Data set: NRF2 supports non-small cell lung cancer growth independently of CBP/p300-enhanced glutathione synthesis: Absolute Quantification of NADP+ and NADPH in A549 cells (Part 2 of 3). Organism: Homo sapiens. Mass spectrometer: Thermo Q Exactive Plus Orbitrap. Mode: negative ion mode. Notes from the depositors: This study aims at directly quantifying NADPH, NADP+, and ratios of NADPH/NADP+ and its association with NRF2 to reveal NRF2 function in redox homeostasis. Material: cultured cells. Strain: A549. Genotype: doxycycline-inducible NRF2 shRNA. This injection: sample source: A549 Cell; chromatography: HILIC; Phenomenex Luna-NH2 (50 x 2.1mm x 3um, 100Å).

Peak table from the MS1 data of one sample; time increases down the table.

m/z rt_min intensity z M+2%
155.947 0.24 6.7e5 - -
94.981 0.25 9.8e5 - -
76.970 0.25 3.9e5 - -
135.971 0.26 1.1e6 - -
135.971 0.29 1.2e6 - -
132.982 0.29 6.8e5 - -
155.947 0.30 7.1e5 - -
172.082 0.30 4.8e5 - -
94.981 0.31 1.0e6 - -
76.970 0.31 4.3e5 - -
73.030 0.32 5.7e5 1 -
157.124 0.34 9.3e5 - -
132.982 0.35 7.0e5 - -
135.971 0.35 1.1e6 - -
76.970 0.35 3.7e5 - -
281.108 0.37 7.3e4 - -
263.098 0.38 1.0e5 - -
216.983 0.38 9.9e4 - -
132.982 0.39 1.0e6 - -
94.981 0.39 8.3e5 - -
695.313 0.39 5.1e5 1 13
580.363 0.39 3.3e5 1 -
359.015 0.39 2.2e5 - -
80.965 0.39 1.1e5 - -
530.934 0.39 7.5e4 - -
438.948 0.39 7.3e4 - -
76.970 0.40 3.1e5 - -
442.980 0.40 1.7e5 - -
582.379 0.40 1.7e5 1 -
512.968 0.40 1.1e5 - -
546.947 0.40 1.0e5 - -
527.002 0.40 7.0e4 - -
125.098 0.40 1.2e6 1 -
456.996 0.40 1.0e6 1 -
371.121 0.40 5.5e5 1 16
554.347 0.40 5.2e5 - -
311.100 0.40 4.8e5 - -
510.989 0.40 3.4e5 - -
477.028 0.40 3.2e5 1 90
512.986 0.40 2.9e5 - -
465.009 0.40 2.4e5 - -
496.973 0.40 2.3e5 - -
475.031 0.40 1.7e5 - -
508.992 0.40 1.5e5 - -
461.015 0.40 1.5e5 - -
500.968 0.40 1.3e5 - -
494.976 0.40 1.2e5 - -
481.022 0.40 1.0e5 - -
312.099 0.40 9.7e4 - -
452.965 0.40 9.6e4 - -
562.960 0.40 9.6e4 - -
524.984 0.40 9.5e4 - -
443.067 0.40 8.8e4 - -
514.965 0.40 8.5e4 - -
532.931 0.40 8.5e4 - -
436.952 0.40 7.3e4 - -
96.977 0.41 5.0e5 - -
214.145 0.41 4.3e5 - -
621.003 0.41 2.4e5 - -
498.970 0.41 2.2e5 - -
205.160 0.41 2.1e5 - -
115.077 0.41 1.5e5 - -
514.983 0.41 1.4e5 - -
429.051 0.41 1.2e5 - -
227.022 0.41 1.1e5 - -
169.087 0.41 1.0e5 - -
461.116 0.41 9.7e4 - -
544.950 0.41 9.6e4 - -
406.986 0.41 8.0e4 - -
313.079 0.41 5.3e5 1 19
538.999 0.41 4.8e5 - -
421.156 0.41 3.8e5 - -
142.124 0.41 2.6e5 - -
168.103 0.41 2.5e5 - -
410.222 0.41 2.0e5 - -
219.176 0.41 1.6e5 - -
222.091 0.41 1.6e5 - -
644.963 0.41 1.4e5 - -
385.179 0.41 1.4e5 - -
235.084 0.41 1.3e5 - -
286.081 0.41 1.3e5 - -
228.151 0.41 1.0e5 - -
299.081 0.42 1.9e6 - -
284.991 0.42 1.3e6 - -
83.025 0.42 1.3e6 - -
366.994 0.42 9.9e5 1 -
297.047 0.42 6.2e5 - -
285.065 0.42 5.3e5 - -
247.171 0.42 4.6e5 - -
283.029 0.42 4.5e5 1 -
421.002 0.42 4.3e5 - -
302.999 0.42 3.1e5 - -
338.999 0.42 2.8e5 - -
300.081 0.42 2.3e5 - -
218.963 0.42 2.2e5 - -
385.002 0.42 1.8e5 - -
301.078 0.42 1.7e5 - -
467.005 0.42 1.7e5 - -
373.045 0.42 1.4e5 - -
355.168 0.42 1.3e5 - -
243.054 0.42 1.2e5 - -
726.966 0.42 1.1e5 - -
548.945 0.42 1.1e5 - -
138.988 0.42 7.8e4 - -
420.251 0.42 1.0e6 1 -
431.184 0.42 6.8e5 1 -
225.008 0.42 5.4e5 - -
343.171 0.42 5.2e5 - -
149.010 0.42 5.2e5 - -
225.062 0.42 2.8e5 - -
204.971 0.42 1.3e5 - -
434.266 0.43 1.9e6 1 -
243.135 0.43 5.4e5 - -
216.124 0.43 2.0e5 - -
471.381 0.43 2.0e5 - -
232.966 0.43 1.9e5 - -
221.155 0.43 1.8e5 - -
636.966 0.43 1.5e5 - -
141.063 0.43 1.2e5 - -
274.130 0.43 1.0e5 - -
559.397 0.43 1.6e6 1 -
512.227 0.43 1.5e6 1 -
241.039 0.43 8.9e5 - -
485.397 0.43 8.7e5 1 -
448.997 0.43 8.3e5 1 -
464.016 0.43 7.4e5 - -
650.981 0.43 5.7e5 1 -
165.041 0.43 5.6e5 - -
568.977 0.43 5.3e5 - -
531.001 0.43 4.5e5 - -
546.020 0.43 4.4e5 1 -
213.125 0.43 4.0e5 1 -
368.977 0.43 3.5e5 - -
545.382 0.43 3.4e5 - -
572.248 0.43 3.1e5 - -
503.006 0.43 3.1e5 - -
256.167 0.43 2.6e5 - -
814.987 0.43 2.5e5 - -
483.298 0.43 2.4e5 - -
365.032 0.43 2.4e5 - -
428.277 0.43 2.2e5 - -
126.996 0.43 2.0e5 - -
357.240 0.43 2.0e5 - -
417.261 0.43 1.6e5 - -
200.129 0.43 1.5e5 - -
301.060 0.43 1.4e5 - -
127.006 0.43 1.4e5 - -
197.130 0.43 1.2e5 - -
433.294 0.44 1.1e6 1 -
170.119 0.44 9.6e5 1 -
486.974 0.44 5.1e5 - -
468.287 0.44 4.9e5 - -
430.293 0.44 4.5e5 1 -
553.339 0.44 3.6e5 - -
387.251 0.44 3.4e5 - -
475.307 0.44 2.6e5 - -
572.393 0.44 2.4e5 - -
604.419 0.44 2.3e5 - -
601.420 0.44 1.9e5 - -
427.293 0.44 1.9e5 - -
457.365 0.44 1.8e5 - -
571.987 0.44 1.4e5 - -
733.987 0.44 1.3e5 - -
588.387 0.44 1.3e5 - -
141.193 0.44 1.2e5 - -
465.286 0.44 1.2e5 - -
337.237 0.44 1.1e5 - -
552.330 0.44 1.1e5 - -
372.276 0.44 9.1e4 - -
271.086 0.44 1.9e6 - -
497.313 0.44 1.7e6 1 -
230.140 0.44 1.0e6 1 -
449.292 0.44 1.0e6 1 -
207.070 0.44 1.0e6 - -
401.266 0.44 9.5e5 1 -
407.281 0.44 9.4e5 - -
485.313 0.44 8.7e5 1 -
523.329 0.44 8.0e5 1 -
193.054 0.44 7.8e5 - -
419.281 0.44 7.8e5 1 -
389.266 0.44 6.7e5 - -
527.324 0.44 5.6e5 - -
467.302 0.44 5.4e5 1 -
701.023 0.44 5.1e5 - -
176.043 0.44 5.0e5 - -
461.292 0.44 4.7e5 - -
537.344 0.44 4.6e5 - -
509.313 0.44 4.5e5 1 -
525.345 0.44 4.2e5 - -
513.308 0.44 4.1e5 - -
494.302 0.44 3.8e5 - -
525.308 0.44 3.5e5 - -
223.006 0.44 3.4e5 - -
388.271 0.44 3.2e5 - -
119.017 0.44 3.1e5 - -
387.000 0.44 2.9e5 - -
453.287 0.44 2.8e5 - -
599.382 0.44 2.6e5 - -
390.255 0.44 2.6e5 - -
364.239 0.44 2.5e5 - -
541.340 0.44 2.4e5 - -
554.371 0.44 2.4e5 - -
447.276 0.44 2.4e5 - -
454.271 0.44 2.3e5 - -
480.287 0.44 2.3e5 - -
539.360 0.44 2.2e5 - -
225.124 0.44 2.2e5 - -
453.056 0.44 2.0e5 - -
429.333 0.44 2.0e5 - -
635.359 0.44 1.9e5 - -
555.354 0.44 1.8e5 - -
406.249 0.44 1.8e5 - -
551.325 0.44 1.8e5 - -
540.327 0.44 1.6e5 - -
383.255 0.44 1.6e5 - -
425.292 0.44 1.6e5 - -
323.234 0.44 1.6e5 - -
260.170 0.44 1.6e5 - -
138.988 0.44 1.5e5 - -
554.962 0.44 1.5e5 - -
442.271 0.44 1.5e5 - -
415.282 0.44 1.5e5 - -
709.980 0.44 1.4e5 - -
243.036 0.44 1.3e5 - -
116.973 0.44 1.3e5 - -
496.282 0.44 1.2e5 - -
265.017 0.44 1.2e5 - -
302.162 0.44 1.1e5 - -
365.223 0.44 9.7e4 - -
99.007 0.45 1.8e6 - -
166.994 0.45 5.8e5 - -
177.040 0.45 3.9e5 - -
716.044 0.45 2.2e5 - -
199.146 0.45 2.1e5 - -
126.997 0.45 2.0e5 - -
431.277 0.45 1.4e5 - -
353.089 0.45 1.1e5 - -
463.272 0.45 1.7e5 - -
495.299 0.45 1.6e5 - -
253.075 0.45 1.4e5 - -
587.983 0.45 1.1e5 - -
257.070 0.46 4.4e5 - -
539.324 0.46 4.3e5 - -
262.166 0.46 3.5e5 - -
526.348 0.46 1.7e5 - -
489.287 0.46 1.6e5 - -
493.318 0.46 1.3e5 - -
233.155 0.46 2.4e5 - -
227.042 0.46 2.3e5 - -
555.318 0.46 1.9e5 - -
298.138 0.46 1.7e5 - -
416.277 0.47 5.6e5 - -
470.216 0.47 3.1e5 - -
518.968 0.47 1.7e5 - -
405.261 0.47 1.7e5 - -
599.299 0.47 1.4e5 - -
528.326 0.47 1.4e5 - -
270.102 0.47 1.2e5 - -
234.135 0.47 1.1e5 - -
259.166 0.47 1.3e6 - -
239.033 0.47 9.1e5 - -
266.161 0.47 5.6e5 - -
235.182 0.47 4.6e5 - -
245.151 0.47 4.5e5 - -
198.104 0.47 2.4e5 - -
286.974 0.47 1.8e5 - -
228.151 0.47 1.7e5 - -
105.046 0.47 1.5e5 - -
248.150 0.47 1.4e5 - -
479.979 0.47 1.2e5 - -
225.017 0.47 1.1e5 - -
291.102 0.47 1.0e5 - -
172.096 0.48 4.3e5 - -
268.182 0.48 2.5e5 - -
186.974 0.48 1.8e5 - -
176.929 0.48 1.5e5 - -
343.140 0.48 1.4e5 - -
224.120 0.48 1.2e5 - -
342.088 0.48 1.5e6 1 -
297.135 0.48 7.9e5 - -
213.056 0.48 7.1e5 - -
357.156 0.48 3.9e5 - -
100.934 0.48 3.3e5 - -
226.135 0.48 3.2e5 - -
462.300 0.48 3.2e5 - -
480.310 0.48 2.5e5 - -
277.123 0.48 2.3e5 - -
254.091 0.48 2.3e5 - -
173.108 0.48 2.0e5 - -
464.315 0.48 2.0e5 - -
301.167 0.48 1.8e5 - -
202.099 0.48 1.3e5 - -
537.308 0.48 1.3e5 - -
193.072 0.48 1.2e5 - -
471.296 0.48 1.1e5 - -
204.971 0.48 1.0e5 - -
285.101 0.49 1.4e6 - -
107.037 0.49 7.6e5 - -
436.284 0.49 7.5e5 1 -
268.104 0.49 7.2e5 - -
524.279 0.49 5.8e5 - -
241.075 0.49 5.4e5 - -
181.054 0.49 3.0e5 - -
257.047 0.49 2.6e5 - -
477.287 0.49 2.5e5 - -
174.059 0.49 2.4e5 - -
339.088 0.49 2.3e5 - -
140.998 0.49 2.3e5 - -
82.030 0.49 1.0e5 - -
500.279 0.49 1.8e6 1 -
478.294 0.49 8.0e5 1 -
253.093 0.49 4.7e5 - -
165.077 0.49 4.1e5 - -
498.263 0.49 3.6e5 - -
452.279 0.49 3.4e5 - -
491.302 0.49 3.3e5 - -
425.180 0.49 3.2e5 - -
463.308 0.49 3.1e5 - -
582.282 0.49 2.7e5 - -
92.026 0.49 2.6e5 - -
502.294 0.49 2.1e5 1 -
583.351 0.49 1.3e5 - -
560.298 0.49 1.2e5 - -
101.061 0.49 1.1e5 - -
246.981 0.50 1.3e6 - -
396.972 0.50 8.2e5 - -
112.052 0.50 5.3e5 - -
314.969 0.50 3.3e5 - -
565.969 0.50 1.7e5 - -
217.101 0.50 1.6e5 - -
628.966 0.50 1.4e5 - -
63.891 0.50 1.0e5 - -
221.002 0.50 9.2e4 - -
388.156 0.50 9.8e5 1 -
687.009 0.50 3.1e5 - -
331.000 0.51 1.3e6 - -
532.984 0.51 8.8e5 - -
248.997 0.51 8.0e5 - -
125.043 0.51 7.4e5 - -
450.981 0.51 6.6e5 - -
553.989 0.51 6.0e5 - -
108.007 0.51 3.9e5 - -
545.974 0.51 3.6e5 - -
702.973 0.51 3.2e5 - -
661.970 0.51 2.8e5 - -
385.008 0.51 1.5e5 - -
567.028 0.51 9.2e5 - -
523.001 0.51 8.8e5 - -
113.022 0.51 6.8e5 - -
485.025 0.51 6.4e5 - -
594.991 0.51 5.8e5 - -
453.056 0.51 5.3e5 - -
207.046 0.51 5.1e5 - -
653.989 0.51 4.7e5 - -
194.989 0.51 3.2e5 - -
211.009 0.51 1.8e5 - -
138.056 0.51 1.8e5 - -
560.979 0.52 1.4e6 1 -
495.007 0.52 1.3e6 - -
478.975 0.52 1.1e6 - -
627.977 0.52 9.2e5 - -
614.987 0.52 8.9e5 - -
473.282 0.52 7.6e5 - -
586.976 0.52 7.0e5 - -
732.984 0.52 6.7e5 - -
371.053 0.52 6.5e5 - -
731.035 0.52 5.9e5 - -
375.015 0.52 5.8e5 - -
680.958 0.52 5.7e5 - -
403.021 0.52 3.5e5 - -
63.891 0.52 3.3e5 - -
579.967 0.52 2.8e5 - -
359.032 0.52 2.7e5 - -
792.484 0.52 2.7e5 - -
189.008 0.52 2.7e5 - -
642.981 0.52 1.7e6 - -
141.008 0.52 1.4e6 - -
358.995 0.52 1.2e6 - -
493.995 0.52 1.2e6 - -
413.003 0.52 1.2e6 - -
709.980 0.52 1.0e6 - -
724.985 0.52 9.6e5 - -
141.006 0.52 9.5e5 - -
464.016 0.52 9.3e5 - -
832.985 0.52 9.0e5 - -
668.979 0.52 8.6e5 - -
649.032 0.52 8.2e5 - -
844.965 0.52 7.5e5 - -
326.111 0.52 7.4e5 - -
289.050 0.52 7.4e5 - -
592.029 0.52 7.1e5 - -
364.123 0.52 6.4e5 - -
778.993 0.52 5.7e5 - -
762.961 0.52 5.2e5 - -
526.985 0.52 4.9e5 - -
653.303 0.52 4.4e5 - -
612.986 0.52 4.3e5 - -
277.028 0.52 4.1e5 - -
628.478 0.52 3.1e5 - -
512.988 0.52 2.8e5 - -
